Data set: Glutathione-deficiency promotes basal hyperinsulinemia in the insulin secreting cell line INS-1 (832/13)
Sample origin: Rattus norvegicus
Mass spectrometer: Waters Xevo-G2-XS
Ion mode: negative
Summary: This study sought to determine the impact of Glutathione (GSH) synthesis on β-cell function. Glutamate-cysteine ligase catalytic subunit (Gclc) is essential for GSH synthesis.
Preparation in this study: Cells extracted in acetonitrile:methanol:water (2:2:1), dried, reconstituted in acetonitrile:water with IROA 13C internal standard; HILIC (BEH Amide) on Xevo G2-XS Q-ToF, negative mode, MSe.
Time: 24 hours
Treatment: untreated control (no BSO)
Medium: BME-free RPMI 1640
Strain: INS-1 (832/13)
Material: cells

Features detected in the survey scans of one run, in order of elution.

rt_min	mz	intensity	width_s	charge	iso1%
1.63	712.491	6.6e3	26	-	-
1.63	363.250	4.9e3	10	-	-
1.64	165.063	8.9e3	3	-	-
1.64	256.962	2.5e4	1	-	-
1.64	314.926	7.2e3	14	-	-
1.65	254.905	1.4e4	12	-	-
1.65	233.923	1.1e4	11	-	-
1.65	264.157	9.6e3	8	-	-
1.65	292.890	7.7e3	12	1	20
1.66	243.176	2.0e4	5	-	-
1.66	214.913	1.7e4	12	-	-
1.66	167.106	6.0e3	7	-	-
1.66	737.505	5.3e3	11	-	-
1.66	256.958	2.5e4	6	1	17
1.66	211.097	1.1e4	8	-	-
1.66	234.920	7.7e3	4	-	-
1.67	278.937	5.1e3	13	-	-
1.69	217.106	7.5e3	17	-	-
1.70	236.120	8.6e3	5	-	-
1.72	256.233	1.9e4	3	-	-
1.73	247.119	2.0e4	25	-	-
1.73	248.970	1.3e4	4	-	-
1.73	219.123	5.0e3	27	-	-
1.74	217.109	7.7e3	4	-	-
1.74	301.106	1.4e4	25	1	15
1.75	122.070	1.4e4	26	1	8
1.75	890.591	7.0e3	30	-	-
1.77	207.123	1.5e4	26	-	-
1.77	248.973	1.3e4	12	-	-
1.78	303.103	5.1e3	26	-	-
1.78	189.015	4.7e3	24	-	-
1.79	929.609	5.0e3	9	-	-
1.80	930.622	6.3e3	10	1	57
1.80	926.596	4.7e3	12	-	-
1.81	203.030	1.2e4	31	-	-
1.81	928.607	8.3e3	10	-	-
1.81	902.591	1.3e4	10	-	-
1.81	838.560	9.6e3	20	-	-
1.83	903.592	6.6e3	12	-	-
1.83	801.549	4.9e3	4	-	-
1.84	248.973	1.4e4	2	-	-
1.84	839.562	5.9e3	25	-	-
1.84	212.223	3.1e4	106	-	-
1.84	214.071	2.4e4	118	-	-
1.84	824.546	1.0e4	31	1	51
1.84	212.339	9.2e3	91	-	-
1.85	159.101	5.9e3	13	-	-
1.87	236.120	5.3e3	5	-	-
1.87	232.922	2.9e4	1	-	-
1.87	256.237	1.7e4	12	-	-
1.87	772.573	7.4e3	3	-	-
1.88	202.018	6.9e3	30	-	-
1.89	752.526	6.3e3	16	-	-
1.90	798.526	5.1e3	23	-	-
1.91	211.096	8.2e3	6	-	-
1.91	556.274	1.5e4	13	-	-
1.91	772.579	7.5e3	3	-	-
1.91	784.583	5.1e3	19	-	-
1.92	757.555	5.3e3	24	-	-
1.92	760.495	8.8e3	27	1	49
1.92	815.562	6.0e3	16	-	-
1.94	555.272	5.7e4	12	-	-
1.94	737.497	5.8e3	13	-	-
1.94	801.557	5.8e3	11	-	-
1.94	248.970	1.4e4	5	-	-
1.94	821.579	7.0e3	30	-	-
1.95	535.306	5.3e3	5	1	29
1.96	531.271	2.4e4	12	-	-
1.96	535.300	5.2e3	15	1	30
1.98	248.973	1.4e4	4	-	-
1.98	533.285	1.2e4	18	-	-
1.98	243.179	4.6e3	4	-	-
1.99	499.291	7.6e3	21	-	-
1.99	532.274	6.6e3	14	-	-
2.00	256.233	1.4e4	3	-	-
2.00	165.066	1.1e4	24	-	-
2.01	498.288	2.9e4	20	-	-
2.01	263.076	4.8e3	7	-	-
2.02	851.565	5.7e3	6	-	-
2.02	131.069	5.4e3	33	-	-
2.05	799.554	7.6e3	3	-	-
2.05	248.973	1.4e4	10	-	-
2.06	856.596	6.3e3	6	-	-
2.07	122.031	4.8e3	7	-	-
2.08	507.271	3.7e4	21	1	26
2.08	772.526	8.2e3	8	-	-
2.08	228.159	7.9e3	18	-	-
2.09	165.069	9.8e3	4	-	-
2.09	173.117	7.2e3	9	-	-
2.10	736.506	5.8e3	4	-	-
2.10	391.284	2.4e4	13	1	23
2.10	173.956	4.9e3	21	-	-
2.11	893.603	6.6e3	4	-	-
2.11	213.077	6.3e4	111	-	-
2.11	256.237	1.2e4	3	-	-
2.11	505.255	7.2e3	21	1	30
2.12	266.104	1.1e4	3	-	-
2.13	483.270	3.5e4	19	1	22
2.13	479.238	5.5e3	21	-	-
2.14	242.174	4.0e4	4	1	13
2.14	265.149	6.1e3	3	-	-
2.14	847.594	5.7e3	29	-	-
2.14	221.031	4.7e3	4	-	-
2.15	481.255	3.9e4	18	1	22
2.15	256.237	1.1e4	5	-	-
2.15	227.090	1.0e4	5	-	-
2.15	204.049	6.6e3	8	-	-
2.15	233.923	4.9e3	18	-	-
2.16	752.528	5.5e3	7	-	-
2.18	236.989	1.3e4	6	-	-
2.18	902.587	8.2e3	6	1	52
2.18	265.146	6.2e3	7	-	-
2.19	227.093	1.0e4	3	-	-
2.19	906.621	1.2e4	5	1	49
2.19	904.606	1.1e4	5	1	51
2.19	918.619	9.5e3	3	1	51
2.19	158.060	9.5e3	37	-	-
2.19	815.559	5.0e3	7	-	-
2.20	834.600	5.7e3	5	-	-
2.20	890.594	4.6e4	3	1	50
2.20	876.578	3.3e4	3	1	51
2.20	248.970	1.3e4	2	-	-
2.20	824.572	9.7e3	2	-	-
2.20	920.636	8.5e3	4	1	59
2.20	847.601	8.2e3	3	-	-
2.20	810.569	6.6e3	3	1	51
2.20	952.609	5.1e3	3	1	56
2.20	954.624	4.8e3	4	-	-
2.21	928.610	1.1e4	4	1	61
2.21	874.558	6.6e3	6	-	-
2.21	833.592	6.1e3	7	-	-
2.21	892.606	6.2e4	3	1	45
2.21	820.585	5.1e4	8	1	40
2.21	878.592	4.8e4	3	1	46
2.21	894.619	3.9e4	4	1	44
2.21	880.607	3.3e4	4	1	43
2.21	888.578	6.8e3	3	1	52
2.21	815.542	5.9e3	2	-	-
2.22	806.572	3.4e4	4	1	42
2.22	808.583	2.0e4	4	1	44
2.22	227.090	9.3e3	4	-	-
2.22	849.572	8.7e3	3	-	-
2.22	948.597	5.8e3	3	1	58
2.22	200.128	7.2e3	8	-	-
2.22	760.518	6.0e3	3	1	65
2.22	950.614	5.4e3	3	-	-
2.22	926.598	5.2e3	6	1	63
2.22	863.555	4.7e3	4	-	-
2.23	147.065	1.2e4	16	-	-
2.23	862.561	9.2e3	3	1	50
2.23	779.552	9.1e3	9	-	-
2.23	848.548	9.0e3	2	-	-
2.23	737.509	5.1e3	6	-	-
2.23	735.505	5.0e3	4	-	-
2.23	796.581	2.9e4	4	1	29
2.23	719.467	1.3e4	4	-	-
2.23	736.517	8.6e3	2	-	-
2.23	303.233	6.4e3	5	1	22
2.23	529.274	6.3e3	5	-	-
2.24	780.554	4.9e4	3	1	40
2.24	256.962	1.1e4	2	-	-
2.24	823.565	1.1e4	3	-	-
2.24	840.872	8.0e3	2	-	-
2.24	922.588	6.2e3	3	1	70
2.24	734.509	5.7e3	3	-	-
2.24	721.484	5.7e4	3	-	-
2.24	838.561	4.2e4	3	1	45
2.24	824.549	3.1e4	3	1	47
2.24	695.464	2.7e4	4	1	45
2.24	766.818	1.2e4	4	-	-
2.24	857.609	8.3e3	5	-	-
2.24	858.624	7.5e3	3	1	46
2.24	313.237	5.6e3	9	-	-
2.24	908.572	4.6e3	2	1	68
2.25	720.489	1.9e4	3	-	-
2.25	872.625	8.9e3	3	-	-
2.25	836.547	6.4e3	3	1	50
2.25	256.237	9.5e3	5	-	-
2.25	858.614	7.3e3	7	1	47
2.26	784.587	2.2e4	3	1	44
2.26	782.569	1.6e4	4	1	39
2.26	753.536	7.8e3	1	-	-
2.26	725.515	3.7e4	3	-	-
2.26	786.511	2.5e4	3	-	-
2.26	812.544	2.0e4	3	1	48
2.26	798.527	1.1e4	3	-	-
2.26	693.447	6.6e3	7	1	63
2.26	926.610	5.2e3	4	-	-
2.27	726.515	3.1e4	4	1	40
2.27	754.539	1.9e4	4	1	47
2.27	799.546	8.3e3	3	-	-
2.27	756.556	4.2e4	4	1	37
2.27	814.558	3.8e4	4	1	40
2.27	800.548	2.6e4	4	1	54
2.27	741.523	1.7e4	6	-	-
2.27	445.270	5.3e3	5	-	-
2.27	764.806	5.2e3	2	-	-
2.28	697.480	3.8e4	4	1	70
2.28	848.543	8.7e3	4	-	-
2.28	799.556	8.5e3	3	-	-
2.28	480.307	5.8e3	8	-	-
2.28	478.293	4.9e3	7	-	-
2.29	699.496	5.6e4	5	-	-
2.29	760.495	4.1e4	3	1	43
2.29	753.471	8.8e3	4	-	-
2.29	807.580	6.4e3	3	-	-
2.29	742.815	5.9e3	3	-	-
2.29	898.579	5.8e3	5	1	63
2.29	758.569	3.1e4	4	-	-
2.29	755.483	9.9e3	4	-	-
2.29	900.591	6.7e3	5	1	55
2.29	834.532	5.8e3	4	-	-
2.29	886.575	4.7e3	5	1	52
2.30	728.523	3.2e4	4	1	40
2.30	744.830	6.1e3	2	-	-
2.30	685.484	6.1e3	3	-	-
2.30	714.507	6.3e4	6	1	39
2.30	736.491	5.2e4	3	1	39
2.30	673.479	2.9e4	4	1	32
2.30	669.449	9.5e3	5	1	62
2.30	419.254	7.2e3	5	1	25
2.30	685.473	6.0e3	4	-	-
2.31	730.539	5.9e4	3	1	35
2.31	671.465	5.8e4	4	1	54
2.31	700.497	4.2e4	5	1	31
2.31	773.542	1.1e4	6	-	-
2.31	790.846	1.1e4	2	-	-
2.31	716.793	9.4e3	2	-	-
2.31	872.565	8.7e3	4	1	50
2.31	713.443	7.5e3	2	-	-
2.31	704.462	6.9e3	3	1	45
2.31	645.449	2.5e4	4	1	37
2.31	727.451	1.3e4	3	-	-
2.31	265.049	1.0e4	5	-	-
2.31	341.268	9.5e3	3	1	22
2.31	734.484	5.7e3	3	-	-
2.31	687.481	5.2e3	6	-	-
2.31	659.462	4.9e3	5	-	-
2.31	858.543	4.9e3	4	1	58
2.31	417.241	4.7e3	8	1	30
2.32	643.432	9.7e3	5	1	53
2.32	667.432	7.3e3	4	1	46
2.32	702.508	2.0e4	3	1	37
2.33	748.517	5.4e4	3	-	-
2.33	688.493	5.1e4	3	1	34
2.33	710.477	4.7e3	3	1	68
2.34	704.524	6.2e3	2	-	-
2.34	690.505	2.7e4	3	1	35
2.34	712.492	9.8e3	7	-	-
2.34	552.271	9.2e3	14	-	-
2.35	256.237	8.7e3	13	-	-
2.36	528.272	2.4e4	13	1	29
2.36	76.969	2.7e4	50	-	-
2.36	686.476	9.0e3	7	-	-
2.36	901.541	5.4e3	5	-	-
2.37	736.506	1.0e4	3	1	52
2.37	662.476	7.6e3	2	-	-
2.38	196.992	3.2e4	48	-	-
2.38	126.001	4.5e4	5	-	-
2.38	191.973	8.9e3	6	-	-
2.38	127.001	4.7e3	12	-	-
2.39	119.015	1.8e4	65	-	-
2.39	251.994	9.2e3	5	-	-
2.39	203.024	7.7e3	22	-	-
2.40	172.957	6.4e4	43	-	-
2.40	154.946	6.3e4	44	-	-
2.40	169.990	1.4e4	6	-	-
2.40	232.925	3.8e4	12	-	-
2.40	174.954	5.0e3	42	-	-
2.41	256.958	1.7e4	4	1	20
2.41	231.976	5.5e3	14	-	-
2.41	178.982	9.4e3	62	-	-
2.41	173.957	5.9e3	27	-	-
2.41	155.945	5.5e3	33	-	-
2.42	234.923	5.1e3	5	-	-
2.42	713.565	5.1e3	2	-	-
2.42	141.016	1.3e4	53	-	-
2.42	233.923	5.0e3	9	-	-
2.45	217.001	1.3e4	18	-	-
2.45	238.989	5.0e3	11	-	-
2.45	236.989	2.4e4	8	-	-
2.45	187.008	1.2e4	31	-	-
2.45	222.974	6.5e3	4	-	-
2.45	194.049	4.8e3	10	-	-
2.46	265.049	9.1e3	7	-	-
2.48	202.025	9.7e3	31	-	-
2.48	760.570	6.5e3	10	-	-
2.49	747.559	6.0e3	7	-	-
2.50	759.566	1.5e4	10	-	-
2.50	614.456	1.0e4	8	-	-
2.51	746.553	5.4e3	10	-	-
2.51	238.989	5.1e3	5	-	-
2.51	107.035	2.3e4	7	1	7
2.51	134.314	1.8e4	5	-	-
2.51	209.044	1.6e4	5	-	-
2.52	248.973	1.5e4	46	-	-
2.52	156.027	6.1e3	5	-	-
2.52	237.990	5.4e3	3	-	-
2.52	201.025	5.3e4	29	-	-
2.52	236.993	2.4e4	16	-	-
2.52	251.088	1.3e4	6	-	-
2.52	222.977	6.6e3	7	-	-
2.53	243.061	9.0e3	7	1	15
2.53	265.146	5.1e3	21	-	-
2.53	231.976	5.0e3	5	-	-
2.53	252.091	3.1e4	6	-	-
2.55	910.582	9.3e3	15	1	53
2.55	713.559	5.8e3	16	-	-
2.55	642.484	5.5e3	8	-	-
2.56	747.570	6.0e3	3	-	-
2.56	616.469	4.7e3	9	1	40
2.56	761.580	7.9e3	9	-	-
2.56	908.563	5.7e3	9	-	-
2.56	493.347	5.3e3	11	-	-
2.57	288.070	1.8e4	3	-	-
2.57	139.063	1.1e4	3	-	-
2.57	287.066	8.0e3	1	-	-
2.57	884.566	6.7e3	10	-	-
2.57	290.064	5.6e3	5	-	-
2.58	492.345	1.9e4	10	-	-
2.58	279.040	6.1e3	4	-	-
2.58	687.543	2.3e4	6	1	37
2.58	509.286	7.4e3	3	1	29
2.58	112.050	5.3e3	3	-	-
2.59	268.799	1.1e4	3	-	-
2.60	685.530	5.5e4	5	1	34
2.60	735.522	3.4e4	4	1	40
2.60	737.532	2.5e4	4	1	39
2.60	266.802	6.5e3	3	-	-
2.60	490.328	7.1e3	8	1	30
2.60	248.079	7.0e3	7	2	31
2.60	542.332	6.3e3	5	1	33
2.60	793.535	4.7e3	3	-	-
2.61	155.909	8.7e3	5	1	17
2.61	952.593	6.7e3	16	-	-
2.61	816.533	6.3e3	11	1	48
2.61	768.528	5.4e3	7	1	57
2.61	818.544	5.2e3	10	1	50
2.61	794.550	1.8e4	8	1	41
2.61	820.562	9.5e3	9	1	48
2.61	709.503	8.3e3	5	1	34
2.61	950.578	8.2e3	15	1	51
2.61	119.042	7.1e3	5	-	-
2.61	134.892	5.6e3	24	-	-
2.62	227.090	1.3e4	4	1	15
2.62	926.578	1.2e4	15	1	51
2.62	659.512	9.5e3	5	1	43
2.62	94.924	8.5e3	47	-	-
2.62	178.842	6.5e3	30	-	-
2.62	399.106	4.7e3	11	-	-
2.62	137.986	3.1e4	16	-	-
2.62	928.593	9.4e3	14	1	47
2.62	924.563	8.2e3	15	-	-
2.62	844.558	6.0e3	12	1	45
2.62	146.865	5.3e3	11	-	-
2.63	140.046	1.4e4	5	-	-
2.63	139.043	5.4e3	2	-	-
2.63	144.869	5.0e3	11	-	-
2.63	497.166	1.5e4	4	1	27
2.64	161.841	8.6e3	48	-	-
2.64	249.122	5.0e3	3	-	-
2.64	925.565	4.8e3	15	-	-
2.64	166.017	2.0e4	14	-	-
2.64	514.305	1.4e4	7	1	28
2.64	159.844	9.0e3	48	-	-
2.64	309.090	7.7e3	6	-	-
2.64	131.889	5.0e3	12	-	-
2.66	310.093	3.7e4	6	-	-
2.66	313.237	7.4e3	3	1	19
2.66	409.306	6.2e3	2	-	-
2.66	423.101	4.7e3	5	-	-
2.66	313.095	5.3e4	6	-	-
2.66	302.065	2.6e4	6	1	16
2.66	266.996	7.6e3	3	-	-
2.66	450.298	7.2e3	11	1	27
2.66	900.562	5.4e3	15	1	49
2.66	424.103	4.9e3	4	1	36
2.67	555.272	3.5e4	2	-	-
2.67	415.072	8.3e3	4	-	-
2.67	252.940	7.7e3	31	1	20
2.67	300.068	5.2e3	11	-	-
2.67	416.072	1.1e4	4	-	-
2.68	531.276	1.4e4	1	-	-
2.68	464.314	4.5e4	11	1	22
2.68	498.288	2.6e4	3	1	28
2.68	630.334	5.8e3	7	1	38
2.70	398.103	1.9e4	33	-	-
2.71	348.066	5.9e3	16	-	-
2.71	608.331	4.9e3	6	-	-
2.72	507.327	1.4e4	5	-	-
2.72	383.290	5.9e3	2	-	-
2.72	266.107	5.2e3	11	-	-
2.72	586.352	4.7e3	8	-	-
2.72	196.027	4.7e3	14	-	-
2.72	312.906	7.7e3	6	-	-
2.74	552.309	4.3e4	6	1	28
2.74	602.301	4.3e4	6	1	29
2.74	604.308	3.0e4	6	1	30
2.74	346.069	1.7e4	28	-	-
2.74	606.326	1.4e4	7	1	28
